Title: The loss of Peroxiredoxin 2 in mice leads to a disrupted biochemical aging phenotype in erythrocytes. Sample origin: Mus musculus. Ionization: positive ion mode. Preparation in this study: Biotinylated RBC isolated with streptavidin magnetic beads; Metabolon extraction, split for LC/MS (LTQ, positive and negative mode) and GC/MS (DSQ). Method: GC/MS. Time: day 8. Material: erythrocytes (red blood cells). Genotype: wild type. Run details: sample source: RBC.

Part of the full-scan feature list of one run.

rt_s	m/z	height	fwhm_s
448	206.6	1.2e5	1
449	146.3	9.6e4	5
450	241.3	8.0e4	1
450	206.2	7.1e4	2
450	77.0	1.4e5	8
451	148.1	1.1e5	2
451	191.1	8.1e4	3
451	133.0	6.5e4	3
452	68.6	6.2e4	1
452	281.0	9.9e4	2
453	148.1	1.0e5	2
453	193.1	6.0e4	2
454	72.5	1.7e5	3
455	55.1	6.3e4	1
456	206.3	7.6e4	2
456	75.2	1.1e5	2
456	96.2	8.9e4	2
458	148.3	8.2e4	3
458	86.2	6.6e4	1
458	191.0	7.4e4	4
459	280.9	6.6e4	2
459	146.6	1.6e5	4
460	205.2	6.0e4	1
461	229.3	8.9e4	1
461	133.2	9.3e4	2
461	205.9	6.8e4	6
461	193.1	6.7e4	3
461	76.1	1.1e5	2
461	163.0	1.5e5	1
461	72.1	1.1e5	3
461	209.1	7.4e4	3
462	206.6	1.1e5	2
462	191.2	7.2e4	3
463	189.1	6.0e4	2
463	221.2	7.1e4	2
465	72.1	2.4e5	2
465	71.1	1.8e5	2
465	58.2	8.5e4	1
465	86.1	6.9e4	2
466	281.1	2.5e5	2
